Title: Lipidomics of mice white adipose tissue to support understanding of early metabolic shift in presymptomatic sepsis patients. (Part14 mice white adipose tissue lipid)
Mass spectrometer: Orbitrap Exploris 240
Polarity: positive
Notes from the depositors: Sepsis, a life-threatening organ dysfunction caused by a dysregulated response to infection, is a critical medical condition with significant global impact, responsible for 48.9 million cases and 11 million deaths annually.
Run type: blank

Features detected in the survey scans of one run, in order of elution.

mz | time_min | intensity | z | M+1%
972.389 | 18.38 | 5.2e4 | - | -
569.419 | 18.38 | 5.1e4 | - | -
997.607 | 18.38 | 5.0e4 | - | -
719.536 | 18.39 | 7.0e4 | - | -
765.226 | 18.39 | 6.8e4 | - | -
491.309 | 18.39 | 5.2e4 | - | -
673.494 | 18.40 | 7.3e4 | - | -
914.347 | 18.40 | 6.8e4 | - | -
735.538 | 18.40 | 6.5e4 | - | -
832.607 | 18.40 | 6.4e4 | - | -
291.253 | 18.40 | 5.8e4 | - | -
585.443 | 18.40 | 5.3e4 | - | -
789.482 | 18.40 | 5.1e4 | - | -
780.571 | 18.40 | 4.8e4 | - | -
372.244 | 18.42 | 8.6e4 | - | -
847.618 | 18.42 | 8.3e4 | - | -
587.869 | 18.42 | 8.3e4 | - | -
734.529 | 18.42 | 7.5e4 | - | -
1043.773 | 18.42 | 5.1e4 | - | -
719.291 | 18.43 | 6.5e4 | - | -
755.221 | 18.44 | 6.7e4 | - | -
477.302 | 18.44 | 6.7e4 | - | -
763.068 | 18.45 | 7.5e4 | - | -
1014.751 | 18.45 | 6.8e4 | - | -
1101.316 | 18.45 | 5.9e4 | - | -
751.559 | 18.46 | 1.1e5 | - | -
835.615 | 18.46 | 6.8e4 | - | -
628.464 | 18.46 | 6.1e4 | - | -
777.234 | 18.46 | 6.0e4 | 3 | 196
497.424 | 18.46 | 5.4e4 | - | -
1091.744 | 18.47 | 6.3e4 | - | -
363.310 | 18.47 | 6.2e4 | - | -
769.564 | 18.47 | 5.2e4 | - | -
733.547 | 18.48 | 9.6e4 | - | -
800.716 | 18.48 | 7.6e4 | - | -
836.620 | 18.48 | 7.4e4 | - | -
965.715 | 18.48 | 6.5e4 | - | -
898.668 | 18.48 | 6.4e4 | - | -
834.615 | 18.48 | 6.3e4 | - | -
796.744 | 18.48 | 6.0e4 | - | -
953.582 | 18.48 | 5.2e4 | - | -
762.560 | 18.49 | 8.4e4 | - | -
1013.749 | 18.49 | 8.4e4 | - | -
786.700 | 18.49 | 6.9e4 | - | -
894.664 | 18.49 | 6.6e4 | - | -
856.972 | 18.49 | 6.0e4 | - | -
609.381 | 18.50 | 8.1e4 | - | -
726.534 | 18.50 | 7.0e4 | - | -
628.195 | 18.50 | 5.4e4 | - | -
603.452 | 18.50 | 5.3e4 | - | -
789.078 | 18.50 | 5.3e4 | - | -
569.419 | 18.50 | 4.8e4 | - | -
685.205 | 18.51 | 6.6e4 | - | -
682.515 | 18.51 | 5.6e4 | - | -
551.346 | 18.51 | 5.5e4 | - | -
723.583 | 18.51 | 5.4e4 | - | -
978.762 | 18.52 | 7.4e4 | - | -
799.590 | 18.52 | 7.0e4 | - | -
578.437 | 18.52 | 6.6e4 | 2 | 93
794.081 | 18.52 | 6.5e4 | 2 | 141
624.237 | 18.52 | 6.2e4 | - | -
734.529 | 18.52 | 6.0e4 | - | -
1020.769 | 18.52 | 5.5e4 | - | -
587.868 | 18.54 | 5.2e4 | - | -
643.819 | 18.54 | 5.0e4 | - | -
327.008 | 18.55 | 8.7e4 | - | -
895.334 | 18.55 | 7.0e4 | - | -
875.318 | 18.55 | 6.5e4 | - | -
520.436 | 18.55 | 5.8e4 | - | -
285.928 | 18.55 | 5.2e4 | - | -
760.550 | 18.56 | 8.1e4 | - | -
914.680 | 18.56 | 7.4e4 | - | -
755.554 | 18.56 | 6.5e4 | - | -
1100.813 | 18.56 | 5.6e4 | - | -
652.412 | 18.56 | 4.7e4 | - | -
806.593 | 18.57 | 8.7e4 | - | -
624.138 | 18.57 | 8.3e4 | - | -
604.456 | 18.57 | 6.6e4 | - | -
770.567 | 18.57 | 5.7e4 | - | -
364.342 | 18.57 | 5.1e4 | - | -
305.912 | 18.57 | 4.7e4 | - | -
811.104 | 18.59 | 1.2e5 | - | -
798.263 | 18.59 | 1.2e5 | - | -
760.226 | 18.59 | 1.0e5 | - | -
753.562 | 18.59 | 8.6e4 | - | -
688.520 | 18.59 | 7.9e4 | - | -
806.849 | 18.59 | 7.4e4 | - | -
920.558 | 18.59 | 6.4e4 | - | -
981.597 | 18.59 | 6.3e4 | - | -
637.470 | 18.59 | 5.1e4 | - | -
643.151 | 18.60 | 9.0e4 | - | -
687.507 | 18.60 | 9.0e4 | - | -
965.716 | 18.60 | 7.0e4 | - | -
785.579 | 18.60 | 5.7e4 | - | -
661.495 | 18.61 | 7.8e4 | - | -
741.547 | 18.61 | 6.9e4 | - | -
659.480 | 18.61 | 6.8e4 | - | -
861.629 | 18.61 | 6.0e4 | - | -
891.648 | 18.61 | 5.9e4 | - | -
543.842 | 18.61 | 5.9e4 | - | -
516.374 | 18.61 | 5.8e4 | - | -
595.372 | 18.61 | 5.8e4 | - | -
691.506 | 18.61 | 5.6e4 | - | -
732.446 | 18.61 | 5.3e4 | - | -
718.532 | 18.62 | 6.1e4 | - | -
972.389 | 18.62 | 5.8e4 | - | -
798.929 | 18.62 | 5.3e4 | - | -
487.393 | 18.63 | 1.5e5 | - | -
772.568 | 18.63 | 1.0e5 | - | -
835.615 | 18.63 | 6.3e4 | - | -
663.166 | 18.63 | 6.0e4 | - | -
559.424 | 18.63 | 6.0e4 | - | -
849.630 | 18.63 | 5.4e4 | - | -
753.552 | 18.66 | 6.8e4 | - | -
744.653 | 18.66 | 6.7e4 | - | -
672.527 | 18.66 | 5.9e4 | - | -
541.451 | 18.66 | 5.4e4 | - | -
611.629 | 18.66 | 5.0e4 | - | -
796.581 | 18.67 | 6.9e4 | - | -
705.520 | 18.67 | 6.7e4 | - | -
820.603 | 18.67 | 6.1e4 | - | -
1068.646 | 18.67 | 5.6e4 | - | -
775.565 | 18.68 | 7.9e4 | - | -
743.211 | 18.68 | 7.4e4 | - | -
833.607 | 18.68 | 7.3e4 | - | -
875.986 | 18.68 | 6.0e4 | - | -
571.429 | 18.68 | 5.5e4 | - | -
779.576 | 18.69 | 8.5e4 | - | -
933.694 | 18.69 | 7.7e4 | - | -
857.634 | 18.69 | 5.8e4 | - | -
767.064 | 18.70 | 1.2e5 | - | -
513.322 | 18.70 | 6.8e4 | - | -
1014.750 | 18.70 | 5.9e4 | - | -
670.242 | 18.70 | 5.5e4 | - | -
719.291 | 18.70 | 5.4e4 | - | -
786.578 | 18.70 | 5.4e4 | - | -
780.571 | 18.71 | 7.7e4 | - | -
735.538 | 18.71 | 6.1e4 | 2 | 87
469.296 | 18.71 | 5.7e4 | - | -
238.099 | 18.71 | 5.0e4 | - | -
210.110 | 18.72 | 1.2e5 | - | -
491.309 | 18.72 | 7.1e4 | - | -
425.364 | 18.72 | 5.7e4 | - | -
631.393 | 18.72 | 5.6e4 | - | -
300.202 | 18.72 | 5.0e4 | - | -
447.904 | 18.72 | 4.9e4 | - | -
285.928 | 18.72 | 4.8e4 | - | -
474.380 | 18.73 | 9.3e4 | - | -
793.580 | 18.73 | 6.8e4 | 2 | 118
1008.731 | 18.73 | 6.5e4 | - | -
549.918 | 18.73 | 5.5e4 | - | -
569.420 | 18.73 | 5.5e4 | - | -
298.347 | 18.73 | 5.4e4 | - | -
786.701 | 18.73 | 5.2e4 | - | -
510.400 | 18.74 | 7.4e4 | - | -
1130.335 | 18.74 | 6.5e4 | - | -
551.345 | 18.74 | 5.1e4 | - | -
1080.792 | 18.74 | 4.8e4 | - | -
818.594 | 18.76 | 8.9e4 | - | -
777.576 | 18.76 | 7.9e4 | - | -
775.689 | 18.76 | 7.0e4 | - | -
385.179 | 18.76 | 6.4e4 | - | -
1100.812 | 18.76 | 5.7e4 | 1 | 97
466.374 | 18.76 | 4.7e4 | - | -
732.618 | 18.77 | 5.2e4 | - | -
1043.774 | 18.78 | 6.9e4 | - | -
299.062 | 18.78 | 6.6e4 | - | -
981.598 | 18.78 | 6.1e4 | - | -
1013.750 | 18.79 | 8.9e4 | - | -
869.648 | 18.79 | 8.4e4 | - | -
788.578 | 18.79 | 6.9e4 | - | -
691.507 | 18.79 | 6.3e4 | - | -
855.971 | 18.79 | 6.1e4 | - | -
521.829 | 18.79 | 6.0e4 | - | -
488.396 | 18.79 | 6.0e4 | - | -
1048.803 | 18.80 | 7.8e4 | - | -
673.494 | 18.80 | 6.2e4 | - | -
485.388 | 18.80 | 5.8e4 | - | -
663.166 | 18.80 | 5.7e4 | - | -
699.516 | 18.80 | 5.5e4 | - | -
666.687 | 18.80 | 5.5e4 | - | -
609.882 | 18.80 | 5.2e4 | - | -
789.484 | 18.80 | 4.8e4 | - | -
779.573 | 18.81 | 8.1e4 | - | -
795.585 | 18.81 | 6.9e4 | - | -
953.582 | 18.81 | 6.2e4 | - | -
769.563 | 18.81 | 5.7e4 | - | -
1034.823 | 18.81 | 5.5e4 | - | -
578.939 | 18.81 | 5.2e4 | - | -
757.555 | 18.82 | 8.0e4 | - | -
695.521 | 18.82 | 6.5e4 | - | -
557.348 | 18.82 | 5.3e4 | - | -
759.672 | 18.83 | 9.5e4 | - | -
821.603 | 18.83 | 8.2e4 | - | -
623.804 | 18.83 | 7.6e4 | - | -
792.578 | 18.83 | 7.5e4 | - | -
763.564 | 18.83 | 6.9e4 | - | -
256.300 | 18.83 | 5.7e4 | - | -
573.359 | 18.83 | 5.6e4 | - | -
952.699 | 18.83 | 5.6e4 | - | -
